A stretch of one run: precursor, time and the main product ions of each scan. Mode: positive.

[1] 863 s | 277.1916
Product m/z	Rel. Int.
82.066	100.0
214.123	42.8
135.044	18.8
161.060	18.4
232.133	14.9
131.050	4.1
227.070	2.4

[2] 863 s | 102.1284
Product m/z	Rel. Int.
56.966	100.0
79.019	93.9
102.128	72.5
88.024	41.6
70.013	21.1
74.097	8.1
61.041	5.7
85.029	3.4

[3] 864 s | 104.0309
Product m/z	Rel. Int.
87.045	100.0
58.066	80.7
86.061	31.1
60.958	31.1
81.015	23.4
69.034	19.4
90.020	9.0
72.010	6.0
60.082	5.0
62.061	3.7

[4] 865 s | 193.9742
Product m/z	Rel. Int.
170.974	100.0
135.044	57.0
59.050	42.2
170.959	42.2
152.948	37.0
108.962	36.0
130.017	32.3
142.978	28.5
141.970	27.7
101.060	18.6
58.066	17.2
107.961	8.1
60.053	8.0
148.028	7.1

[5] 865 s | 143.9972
Product m/z	Rel. Int.
79.019	100.0
84.960	92.9
88.024	46.4
70.013	20.5
91.028	14.0
102.971	12.6
80.017	11.3
60.045	11.0
56.966	10.1
98.061	9.5
89.022	7.1
100.034	5.5
72.082	5.0
120.981	3.5

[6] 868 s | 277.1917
Product m/z	Rel. Int.
82.066	100.0
214.123	44.8
161.060	23.1
135.044	21.9
232.133	12.6
131.049	4.5
227.071	2.6

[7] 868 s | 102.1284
Product m/z	Rel. Int.
56.966	100.0
79.019	79.2
102.128	75.9
88.024	36.6
70.013	18.9
74.097	8.2
61.040	7.4
85.029	4.1
58.066	2.7

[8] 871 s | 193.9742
Product m/z	Rel. Int.
170.973	100.0
135.044	55.6
59.050	45.6
152.948	39.5
108.961	37.3
170.959	36.5
130.017	36.2
141.971	23.9
142.978	23.6
101.060	22.6
58.066	18.0
111.969	8.1
60.053	6.6
148.027	6.3

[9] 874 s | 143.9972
Product m/z	Rel. Int.
79.019	100.0
84.960	95.5
88.024	40.2
70.013	23.2
91.028	14.9
102.971	14.7
80.017	13.4
98.061	10.6
60.045	10.2
56.966	10.2
89.022	6.7
120.981	4.3
100.034	4.2
72.082	4.0

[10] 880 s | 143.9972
Product m/z	Rel. Int.
79.019	100.0
84.960	87.6
88.024	40.7
70.013	21.9
91.028	14.1
102.971	14.0
56.966	10.9
80.017	9.8
60.045	8.6
98.061	8.1
100.034	5.6
89.022	4.6
120.981	4.3
72.082	3.3

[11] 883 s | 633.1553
Product m/z	Rel. Int.
346.039	100.0
633.155	57.7
364.050	27.1
344.023	20.0
312.053	11.0
289.017	9.6
105.070	9.5
235.006	9.3
328.029	6.5
444.090	6.3
326.013	6.2
302.049	5.1
501.096	4.9
320.059	4.7

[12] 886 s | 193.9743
Product m/z	Rel. Int.
170.973	100.0
170.958	56.6
135.044	55.3
59.050	40.1
152.947	37.5
58.066	34.6
130.017	34.5
142.979	34.0
108.962	33.1
141.971	25.2
101.060	15.9
111.969	8.1
107.960	6.9
60.053	5.8

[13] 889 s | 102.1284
Product m/z	Rel. Int.
56.966	100.0
102.128	89.2
79.019	82.6
88.024	42.7
70.013	20.8
74.097	9.8
61.041	8.9
85.029	4.6
58.066	2.9

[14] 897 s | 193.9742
Product m/z	Rel. Int.
170.973	100.0
135.044	55.8
170.959	49.7
152.947	47.5
130.017	42.2
59.050	36.4
108.961	30.6
142.978	24.1
141.971	22.7
58.066	20.9
101.060	17.2
60.053	8.8
129.980	6.7
148.028	5.8

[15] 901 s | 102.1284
Product m/z	Rel. Int.
56.966	100.0
79.019	88.5
102.128	85.9
88.024	40.5
70.013	21.4
61.041	9.9
74.097	9.8
85.029	3.6
58.066	2.7

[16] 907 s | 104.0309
Product m/z	Rel. Int.
87.045	100.0
58.066	68.8
86.061	32.4
69.034	20.5
60.958	18.9
81.015	17.1
60.082	6.0
90.020	5.9
72.010	4.1
62.061	3.3

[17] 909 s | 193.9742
Product m/z	Rel. Int.
170.973	100.0
135.045	58.8
170.959	39.7
130.017	38.6
152.948	33.9
59.050	33.9
108.962	28.7
141.970	23.7
142.978	21.2
101.060	18.1
111.969	9.0
58.066	8.9
60.053	7.7
129.979	6.2

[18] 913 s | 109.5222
Product m/z	Rel. Int.
87.005	100.0
77.999	15.0
96.010	7.4
86.007	2.5

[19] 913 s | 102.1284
Product m/z	Rel. Int.
56.966	100.0
79.019	80.3
102.128	58.5
88.024	41.5
70.013	20.6
74.097	6.4
61.040	5.1
85.029	3.7
58.066	2.2

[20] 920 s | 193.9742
Product m/z	Rel. Int.
170.974	100.0
135.044	54.6
170.958	38.4
130.017	36.8
108.962	31.5
59.050	31.2
142.978	26.2
152.949	24.5
141.971	23.6
101.060	20.5
58.066	8.1
60.053	7.8
107.960	5.6
148.027	5.4

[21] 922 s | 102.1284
Product m/z	Rel. Int.
56.966	100.0
79.019	91.8
102.128	80.4
88.024	39.3
70.013	18.1
61.040	9.8
74.097	9.7
85.029	4.4
58.066	3.0
97.029	2.3

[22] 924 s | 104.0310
Product m/z	Rel. Int.
87.045	100.0
58.066	79.0
86.061	34.6
60.959	24.2
69.034	19.8
81.015	17.2
90.020	7.1
60.082	5.8
62.061	4.9
72.010	3.7

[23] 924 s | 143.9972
Product m/z	Rel. Int.
79.019	100.0
84.960	67.8
88.024	39.0
70.013	25.4
91.029	14.5
80.017	13.1
102.971	11.1
56.966	9.4
60.045	8.1
98.061	7.8
89.022	6.0
100.034	5.6
88.076	4.2
120.981	4.1

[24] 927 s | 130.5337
Product m/z	Rel. Int.
87.005	100.0
113.964	30.7
77.999	16.6
96.010	7.0
84.045	3.5
110.021	3.1
99.014	2.8

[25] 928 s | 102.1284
Product m/z	Rel. Int.
56.966	100.0
79.019	88.1
102.128	78.3
88.024	41.3
70.013	19.2
74.097	10.1
61.040	9.2
85.029	3.2

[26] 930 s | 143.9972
Product m/z	Rel. Int.
79.019	100.0
84.960	76.7
88.024	39.0
70.013	23.8
80.017	13.7
91.029	13.1
102.971	12.1
56.966	8.9
60.045	8.0
98.061	6.5
100.034	4.5
89.022	4.4
72.082	3.9
120.981	3.6

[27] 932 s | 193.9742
Product m/z	Rel. Int.
170.974	100.0
135.044	42.1
170.959	41.7
130.017	31.4
152.947	30.2
59.050	28.6
108.962	26.5
142.979	22.6
141.971	22.3
58.066	18.2
101.060	16.0
111.969	14.4
60.053	5.7
115.076	4.0

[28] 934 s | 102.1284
Product m/z	Rel. Int.
56.966	100.0
79.019	79.9
102.128	71.0
88.024	38.5
70.013	20.8
61.040	9.1
74.097	8.9
85.029	4.3
58.066	3.1
61.008	2.5

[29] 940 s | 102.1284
Product m/z	Rel. Int.
56.966	100.0
79.019	76.5
102.128	69.9
88.024	37.5
70.013	20.6
61.040	8.2
74.097	7.0
85.029	3.3
58.066	2.6

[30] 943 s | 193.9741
Product m/z	Rel. Int.
170.973	100.0
135.044	54.6
170.959	45.5
130.017	34.1
152.948	33.9
59.050	33.2
108.962	33.0
141.970	30.3
142.978	30.3
101.060	22.3
58.066	9.9
60.053	9.3
107.960	7.7
64.017	6.7

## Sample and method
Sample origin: Piper methysticum
Acquired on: Q Exactive
Material: leaf
Strain: Honokane
Dataset: Chemotyping of leaf and stem of 5 species of the genus Piper
Accession: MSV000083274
